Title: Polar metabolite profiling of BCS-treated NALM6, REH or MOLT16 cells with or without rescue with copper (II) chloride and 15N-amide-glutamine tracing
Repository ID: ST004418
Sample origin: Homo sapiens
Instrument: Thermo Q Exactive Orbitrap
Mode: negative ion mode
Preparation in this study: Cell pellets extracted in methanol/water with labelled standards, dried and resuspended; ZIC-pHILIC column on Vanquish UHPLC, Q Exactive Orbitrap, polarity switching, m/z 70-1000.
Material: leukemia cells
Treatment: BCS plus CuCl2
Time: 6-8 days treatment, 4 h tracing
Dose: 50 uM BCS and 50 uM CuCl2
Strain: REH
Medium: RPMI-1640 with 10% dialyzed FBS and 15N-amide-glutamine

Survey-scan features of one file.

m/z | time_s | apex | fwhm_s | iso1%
126.021 | 545 | 3.2e5 | 15 | -
698.080 | 545 | 2.2e5 | 8 | 23
170.011 | 545 | 1.8e5 | 22 | -
110.993 | 545 | 1.7e5 | 20 | -
454.057 | 545 | 1.7e5 | 20 | -
405.029 | 545 | 1.6e5 | 7 | -
93.035 | 545 | 1.5e5 | 13 | -
391.033 | 546 | 1.3e6 | 11 | -
333.028 | 546 | 2.8e5 | 9 | -
71.014 | 546 | 1.8e6 | 16 | -
540.055 | 546 | 1.5e6 | 9 | 21
102.020 | 546 | 5.2e5 | 31 | -
95.980 | 546 | 3.5e5 | 35 | -
157.125 | 546 | 3.4e5 | 25 | -
131.000 | 546 | 3.1e5 | 13 | -
281.471 | 546 | 2.4e5 | 10 | -
445.044 | 546 | 2.1e5 | 9 | -
201.983 | 546 | 2.1e5 | 18 | -
143.109 | 546 | 2.1e5 | 26 | -
280.068 | 546 | 1.9e5 | 27 | -
427.055 | 546 | 1.5e5 | 9 | -
278.999 | 547 | 3.0e5 | 8 | -
245.031 | 547 | 2.2e6 | 15 | -
212.076 | 547 | 9.2e5 | 31 | -
76.970 | 547 | 5.4e5 | 32 | -
389.034 | 547 | 4.5e5 | 8 | -
390.037 | 547 | 4.0e5 | 13 | -
116.037 | 547 | 3.2e5 | 18 | -
188.021 | 547 | 3.0e5 | 9 | -
98.025 | 547 | 2.9e5 | 31 | -
363.057 | 547 | 2.8e5 | 10 | -
266.089 | 547 | 2.6e5 | 13 | -
316.036 | 547 | 2.4e5 | 7 | -
377.085 | 547 | 2.4e5 | 17 | -
125.008 | 547 | 2.2e5 | 6 | -
471.026 | 547 | 1.8e5 | 4 | -
233.156 | 547 | 1.6e5 | 26 | -
317.033 | 549 | 6.7e5 | 8 | 12
341.073 | 549 | 4.4e5 | 12 | 21
361.023 | 549 | 3.7e5 | 7 | -
390.998 | 549 | 1.6e5 | 7 | -
389.054 | 549 | 1.5e5 | 12 | -
174.962 | 549 | 1.9e6 | 6 | -
128.050 | 549 | 1.3e6 | 10 | -
151.053 | 549 | 9.9e5 | 12 | -
348.062 | 549 | 8.1e5 | 7 | -
387.038 | 549 | 8.1e5 | 7 | -
271.004 | 549 | 7.4e5 | 10 | -
449.075 | 549 | 7.2e5 | 7 | 23
125.012 | 549 | 6.0e5 | 9 | -
149.037 | 549 | 5.1e5 | 12 | -
429.049 | 549 | 4.5e5 | 7 | 11
787.118 | 549 | 3.4e5 | 6 | -
421.063 | 549 | 2.8e5 | 9 | -
233.031 | 549 | 2.7e5 | 7 | -
441.089 | 549 | 2.6e5 | 8 | -
74.025 | 549 | 2.6e5 | 29 | -
448.078 | 549 | 2.6e5 | 6 | -
320.965 | 549 | 2.4e5 | 16 | -
519.076 | 549 | 2.2e5 | 7 | -
506.097 | 549 | 2.0e5 | 6 | -
229.036 | 549 | 2.0e5 | 20 | -
373.058 | 549 | 1.9e5 | 4 | -
309.917 | 549 | 1.8e5 | 4 | -
344.074 | 549 | 1.8e5 | 6 | -
391.053 | 549 | 1.7e5 | 6 | -
551.072 | 549 | 1.7e5 | 7 | -
498.042 | 549 | 1.6e5 | 7 | -
479.086 | 549 | 1.6e5 | 9 | -
445.079 | 549 | 1.6e5 | 7 | -
428.029 | 549 | 1.6e5 | 4 | -
456.087 | 550 | 7.6e5 | 17 | 21
126.005 | 550 | 1.4e6 | 13 | -
272.089 | 550 | 1.3e6 | 67 | -
369.057 | 550 | 1.1e6 | 13 | 22
382.063 | 550 | 5.3e5 | 11 | -
401.066 | 550 | 3.6e5 | 4 | -
386.042 | 550 | 3.3e5 | 7 | -
393.068 | 550 | 3.1e5 | 6 | -
91.022 | 550 | 2.7e5 | 28 | -
256.237 | 550 | 2.6e5 | 4 | -
438.090 | 550 | 2.5e5 | 6 | -
290.089 | 550 | 2.3e5 | 7 | -
394.064 | 550 | 2.0e5 | 4 | -
335.043 | 552 | 1.8e6 | 4 | -
347.043 | 552 | 1.6e6 | 3 | -
147.064 | 552 | 1.3e6 | 12 | -
369.004 | 552 | 7.6e5 | 9 | -
165.021 | 552 | 5.0e5 | 9 | -
295.068 | 552 | 4.5e5 | 4 | -
362.053 | 552 | 3.8e5 | 6 | -
246.034 | 552 | 3.8e5 | 4 | -
249.023 | 552 | 3.6e5 | 6 | -
477.070 | 552 | 3.0e5 | 4 | -
322.022 | 553 | 1.2e6 | 12 | 8
86.001 | 553 | 2.3e6 | 6 | -
217.047 | 553 | 1.9e6 | 12 | -
379.052 | 553 | 1.1e6 | 11 | 9
350.050 | 553 | 6.0e5 | 7 | -
367.070 | 553 | 5.7e5 | 4 | -
264.073 | 553 | 4.8e5 | 4 | -
393.079 | 553 | 4.1e5 | 12 | 12
351.043 | 555 | 2.1e6 | 4 | -
359.060 | 555 | 1.2e6 | 4 | -
374.054 | 555 | 7.1e5 | 36 | -
375.015 | 555 | 4.9e5 | 10 | -
355.051 | 555 | 3.7e5 | 4 | -
182.010 | 556 | 2.1e6 | 15 | -
201.022 | 556 | 1.2e6 | 10 | -
73.029 | 556 | 1.1e6 | 6 | -
549.060 | 556 | 9.5e5 | 19 | -
396.971 | 556 | 8.6e5 | 4 | -
88.012 | 556 | 7.6e5 | 13 | -
353.993 | 558 | 7.9e5 | 14 | 12
375.003 | 559 | 2.0e6 | 16 | 9
157.015 | 559 | 1.6e6 | 22 | -
231.063 | 559 | 1.3e6 | 10 | -
393.014 | 559 | 9.8e5 | 17 | -
234.992 | 559 | 7.5e5 | 20 | -
351.035 | 560 | 4.4e5 | 22 | -
359.021 | 560 | 1.9e5 | 26 | -
543.062 | 560 | 1.8e5 | 22 | -
472.056 | 560 | 1.8e5 | 39 | -
351.029 | 560 | 1.6e5 | 10 | -
607.939 | 560 | 1.4e6 | 19 | -
365.037 | 560 | 8.2e5 | 7 | -
535.076 | 560 | 6.1e5 | 25 | -
335.044 | 562 | 1.4e6 | 4 | -
170.011 | 562 | 1.3e6 | 12 | -
175.967 | 562 | 1.2e6 | 9 | -
339.057 | 562 | 1.0e6 | 31 | -
347.044 | 562 | 9.7e5 | 4 | -
392.065 | 562 | 7.8e5 | 32 | -
437.021 | 562 | 7.6e5 | 22 | -
262.057 | 562 | 6.3e5 | 4 | -
409.044 | 562 | 6.1e5 | 4 | -
397.111 | 563 | 2.0e5 | 26 | -
565.037 | 563 | 1.6e5 | 20 | 19
253.003 | 563 | 1.7e6 | 19 | -
131.036 | 563 | 1.4e6 | 19 | -
389.014 | 563 | 1.2e6 | 23 | 40
409.100 | 563 | 1.1e6 | 30 | -
303.466 | 563 | 7.6e5 | 4 | -
351.080 | 563 | 7.4e5 | 20 | -
436.024 | 563 | 5.4e5 | 4 | -
407.013 | 563 | 5.2e5 | 16 | -
445.092 | 565 | 2.1e5 | 12 | 25
423.080 | 565 | 2.0e5 | 16 | -
467.117 | 565 | 1.9e5 | 30 | -
359.067 | 565 | 1.7e5 | 26 | -
342.059 | 565 | 1.7e5 | 17 | -
190.037 | 565 | 1.8e6 | 54 | -
345.058 | 565 | 1.7e6 | 19 | -
131.048 | 565 | 1.5e6 | 10 | -
229.977 | 565 | 1.4e6 | 36 | -
73.029 | 565 | 1.1e6 | 12 | -
276.988 | 565 | 5.0e5 | 4 | -
571.054 | 565 | 4.8e5 | 13 | -
265.021 | 565 | 4.3e5 | 4 | -
259.985 | 565 | 4.1e5 | 4 | -
341.110 | 565 | 3.6e5 | 10 | -
390.050 | 566 | 6.3e5 | 29 | -
608.942 | 566 | 5.9e5 | 17 | -
351.086 | 566 | 4.8e5 | 4 | -
437.105 | 566 | 4.7e5 | 4 | -
496.096 | 566 | 4.5e5 | 17 | -
346.042 | 566 | 4.0e5 | 4 | -
533.060 | 566 | 3.6e5 | 3 | -
459.088 | 566 | 3.3e5 | 9 | -
161.047 | 568 | 1.2e6 | 10 | -
381.982 | 568 | 1.0e6 | 26 | -
364.992 | 568 | 5.7e5 | 63 | -
293.177 | 568 | 4.8e5 | 4 | -
354.065 | 568 | 4.1e5 | 22 | -
362.109 | 568 | 3.5e5 | 4 | -
432.062 | 568 | 3.5e5 | 13 | -
503.081 | 569 | 2.2e5 | 17 | 41
346.062 | 569 | 1.7e5 | 15 | -
359.059 | 569 | 1.9e6 | 4 | -
135.058 | 569 | 9.0e5 | 13 | -
337.090 | 569 | 9.0e5 | 16 | -
373.055 | 569 | 4.5e5 | 3 | -
333.077 | 569 | 4.0e5 | 4 | -
410.101 | 569 | 3.1e5 | 4 | -
450.090 | 569 | 3.0e5 | 7 | -
513.122 | 570 | 1.7e5 | 16 | -
254.992 | 571 | 5.7e5 | 9 | -
316.037 | 571 | 3.7e5 | 4 | -
273.093 | 571 | 3.4e5 | 4 | -
431.095 | 571 | 2.8e5 | 16 | -
360.095 | 571 | 2.8e5 | 4 | -
529.089 | 571 | 2.6e5 | 19 | -
373.029 | 572 | 1.3e6 | 4 | -
367.069 | 572 | 1.2e6 | 4 | -
83.014 | 572 | 1.2e6 | 35 | -
359.027 | 572 | 1.2e6 | 6 | -
367.035 | 572 | 8.0e5 | 4 | -
197.008 | 572 | 7.9e5 | 12 | -
128.009 | 572 | 7.6e5 | 12 | -
394.947 | 572 | 7.4e5 | 4 | -
468.102 | 572 | 6.1e5 | 9 | -
337.081 | 572 | 4.0e5 | 3 | -
362.087 | 572 | 2.5e5 | 4 | -
447.061 | 572 | 2.5e5 | 13 | -
119.037 | 574 | 1.8e6 | 67 | -
247.047 | 574 | 1.6e6 | 13 | -
392.053 | 574 | 9.3e5 | 24 | -
255.063 | 574 | 8.7e5 | 12 | -
291.073 | 574 | 7.4e5 | 9 | -
349.042 | 574 | 7.1e5 | 38 | -
155.000 | 574 | 6.8e5 | 10 | -
461.076 | 574 | 6.7e5 | 13 | -
394.052 | 574 | 6.3e5 | 21 | -
265.021 | 574 | 5.8e5 | 5 | -
489.071 | 574 | 5.6e5 | 13 | -
328.051 | 574 | 5.4e5 | 8 | -
293.052 | 574 | 5.3e5 | 16 | -
133.016 | 574 | 4.3e5 | 19 | -
377.043 | 574 | 3.5e5 | 26 | -
391.089 | 574 | 3.0e5 | 22 | -
382.984 | 574 | 2.7e5 | 4 | 11
383.968 | 574 | 2.7e5 | 4 | -
249.026 | 574 | 2.7e5 | 4 | -
407.045 | 574 | 2.6e5 | 12 | -
290.991 | 574 | 2.5e5 | 17 | -
291.036 | 574 | 2.4e5 | 4 | -
507.081 | 574 | 2.3e5 | 25 | -
229.960 | 574 | 2.2e5 | 4 | -
390.999 | 574 | 2.1e5 | 12 | -
394.064 | 574 | 2.0e5 | 4 | -
249.062 | 575 | 5.5e5 | 10 | -
85.030 | 575 | 2.3e6 | 38 | -
321.047 | 575 | 2.1e6 | 24 | -
386.066 | 575 | 1.9e6 | 15 | 21
292.068 | 575 | 1.1e6 | 20 | -
160.027 | 575 | 3.7e5 | 25 | -
72.993 | 575 | 3.2e5 | 6 | -
251.042 | 575 | 3.1e5 | 13 | -
262.057 | 575 | 3.0e5 | 13 | -
248.078 | 575 | 2.6e5 | 6 | -
551.072 | 575 | 2.5e5 | 12 | -
229.047 | 575 | 2.4e5 | 10 | -
344.049 | 575 | 2.2e5 | 7 | -
384.079 | 575 | 2.1e5 | 15 | -
259.058 | 575 | 2.0e5 | 12 | -
486.101 | 575 | 1.7e5 | 4 | -
429.049 | 575 | 1.7e5 | 4 | -
319.079 | 576 | 8.3e5 | 34 | -
154.016 | 576 | 6.9e5 | 33 | -
88.004 | 576 | 5.0e5 | 64 | -
231.052 | 576 | 3.4e5 | 10 | -
505.066 | 576 | 3.2e5 | 17 | -
295.068 | 576 | 2.8e5 | 13 | -
465.071 | 576 | 2.4e5 | 10 | -
690.171 | 576 | 2.2e5 | 10 | -
380.064 | 576 | 2.1e5 | 7 | -
309.047 | 576 | 2.1e5 | 7 | -
273.073 | 576 | 2.1e5 | 13 | -
273.007 | 576 | 1.9e5 | 6 | -
292.076 | 576 | 1.9e5 | 4 | -
469.084 | 576 | 1.9e5 | 7 | -
379.089 | 576 | 1.7e5 | 20 | -
335.017 | 576 | 1.6e5 | 4 | -
345.047 | 576 | 1.6e5 | 7 | -
551.123 | 578 | 1.6e5 | 13 | -
161.011 | 578 | 7.3e5 | 77 | -
317.033 | 578 | 7.0e5 | 13 | -
408.060 | 578 | 6.0e5 | 12 | -
130.016 | 578 | 5.8e5 | 36 | -
389.034 | 578 | 5.3e5 | 10 | -
327.034 | 578 | 4.1e5 | 10 | -
319.048 | 578 | 3.9e5 | 20 | -
287.042 | 578 | 3.7e5 | 12 | -
185.970 | 578 | 3.5e5 | 20 | -
390.082 | 578 | 3.4e5 | 12 | -
505.145 | 578 | 3.1e5 | 9 | 29
322.078 | 578 | 2.9e5 | 15 | -
229.987 | 578 | 2.9e5 | 3 | -
259.046 | 578 | 2.5e5 | 17 | -
166.056 | 578 | 2.4e5 | 36 | -
389.084 | 578 | 2.4e5 | 9 | -
426.071 | 578 | 2.3e5 | 6 | -
226.019 | 578 | 2.1e5 | 4 | -
290.052 | 578 | 1.8e5 | 10 | -
536.129 | 578 | 1.8e5 | 9 | -
346.047 | 578 | 1.6e5 | 13 | -
335.043 | 579 | 5.9e5 | 6 | -
214.050 | 579 | 1.7e6 | 13 | -
152.061 | 579 | 1.7e6 | 12 | -
102.057 | 579 | 1.5e6 | 12 | -
147.045 | 579 | 1.4e6 | 12 | -
168.029 | 579 | 1.3e6 | 12 | -
344.060 | 579 | 1.1e6 | 10 | -
74.025 | 579 | 5.2e5 | 45 | -
329.113 | 579 | 4.8e5 | 9 | -
78.959 | 579 | 4.7e5 | 7 | -
185.988 | 579 | 4.7e5 | 45 | -
358.092 | 579 | 4.4e5 | 12 | 30
337.042 | 579 | 4.3e5 | 25 | -
152.013 | 579 | 3.5e5 | 15 | -
315.082 | 579 | 3.5e5 | 6 | -
110.993 | 579 | 2.8e5 | 36 | -
580.066 | 579 | 2.7e5 | 12 | -
109.042 | 579 | 2.7e5 | 32 | -
353.054 | 579 | 2.4e5 | 3 | -
122.026 | 579 | 2.0e5 | 7 | -
230.981 | 579 | 1.9e5 | 9 | -
370.060 | 579 | 1.9e5 | 17 | -
365.994 | 579 | 1.7e5 | 10 | -
488.074 | 579 | 1.6e5 | 15 | -
367.029 | 579 | 1.6e5 | 22 | -
159.031 | 579 | 1.5e5 | 10 | -
246.063 | 579 | 1.5e5 | 4 | -
182.011 | 581 | 2.3e6 | 25 | -
104.036 | 581 | 1.1e6 | 12 | -
550.119 | 581 | 7.8e5 | 13 | -
208.047 | 581 | 5.5e5 | 13 | -
574.035 | 581 | 5.1e5 | 16 | -
276.073 | 581 | 3.7e5 | 16 | -
125.026 | 581 | 3.3e5 | 32 | -
322.050 | 581 | 3.0e5 | 18 | -
568.130 | 581 | 2.8e5 | 10 | 14
118.016 | 581 | 2.8e5 | 16 | -
409.009 | 581 | 2.8e5 | 12 | -
406.044 | 581 | 1.8e5 | 20 | -
395.053 | 581 | 1.8e5 | 16 | -
95.962 | 581 | 1.8e5 | 9 | -
407.084 | 581 | 1.8e5 | 7 | -
380.049 | 581 | 1.7e5 | 13 | -
152.982 | 581 | 1.7e5 | 6 | -
523.076 | 581 | 1.7e5 | 16 | -
387.057 | 581 | 1.7e5 | 3 | -
353.009 | 582 | 7.2e5 | 13 | -
175.036 | 582 | 9.1e5 | 15 | -
146.054 | 582 | 7.9e5 | 9 | -
589.027 | 582 | 7.8e5 | 13 | 31
262.018 | 582 | 6.7e5 | 11 | 7
168.045 | 582 | 4.7e5 | 17 | -
134.049 | 582 | 3.7e5 | 20 | -
756.098 | 582 | 3.1e5 | 6 | -
405.068 | 582 | 2.9e5 | 22 | -
321.083 | 582 | 2.1e5 | 23 | -
185.113 | 582 | 1.8e5 | 10 | -
407.063 | 582 | 1.7e5 | 10 | -
230.068 | 582 | 1.7e5 | 13 | -
453.016 | 582 | 1.7e5 | 6 | -
595.015 | 582 | 1.5e5 | 13 | -
169.993 | 584 | 1.5e6 | 22 | -
122.987 | 584 | 3.6e5 | 12 | -
177.042 | 584 | 3.0e5 | 25 | -
306.008 | 584 | 2.5e5 | 12 | -
362.042 | 584 | 1.7e5 | 9 | -
273.026 | 584 | 1.6e5 | 12 | -
189.042 | 584 | 1.5e5 | 10 | -
573.032 | 585 | 1.9e6 | 16 | -
294.084 | 585 | 5.8e5 | 16 | -
136.042 | 585 | 3.8e5 | 33 | -
168.014 | 585 | 2.5e5 | 19 | -
366.971 | 585 | 1.8e5 | 15 | -
471.026 | 585 | 1.8e5 | 17 | -
102.028 | 585 | 1.7e5 | 6 | -
341.956 | 585 | 1.6e5 | 16 | -
323.063 | 587 | 2.2e6 | 24 | 15
71.014 | 587 | 7.8e5 | 7 | -
162.042 | 587 | 2.3e5 | 29 | -
177.005 | 587 | 2.2e5 | 9 | -
171.031 | 587 | 2.1e5 | 12 | -
115.078 | 587 | 1.9e5 | 20 | -
165.068 | 587 | 1.7e5 | 23 | -
535.028 | 588 | 4.6e5 | 26 | -
278.999 | 588 | 3.2e5 | 26 | -
901.063 | 588 | 2.4e5 | 9 | -
201.053 | 588 | 2.2e5 | 10 | -
360.026 | 589 | 1.8e5 | 13 | -
361.023 | 590 | 5.4e5 | 13 | -
165.021 | 590 | 3.8e5 | 33 | -
130.053 | 590 | 3.3e5 | 16 | -
350.074 | 590 | 2.6e5 | 13 | 32
88.041 | 590 | 2.6e5 | 13 | -
219.176 | 590 | 2.4e5 | 36 | -
352.089 | 590 | 2.2e5 | 6 | -
248.969 | 590 | 1.8e5 | 15 | -
175.052 | 590 | 1.7e5 | 6 | -
201.983 | 590 | 1.5e5 | 26 | -
137.042 | 591 | 1.8e6 | 12 | -
686.122 | 591 | 5.8e5 | 11 | 33
118.053 | 591 | 5.7e5 | 13 | -
374.085 | 591 | 4.7e5 | 16 | -
181.063 | 591 | 3.6e5 | 15 | -
835.135 | 591 | 2.8e5 | 6 | -
248.042 | 591 | 1.9e5 | 15 | -
225.053 | 591 | 1.7e5 | 13 | -
355.053 | 591 | 1.6e5 | 4 | -
201.042 | 591 | 1.6e5 | 12 | -
339.960 | 592 | 1.6e6 | 17 | 16
153.992 | 592 | 3.8e5 | 9 | -
226.084 | 592 | 3.7e5 | 7 | -
154.004 | 592 | 3.7e5 | 9 | -
150.045 | 592 | 3.7e5 | 13 | -
123.058 | 592 | 3.5e5 | 16 | -
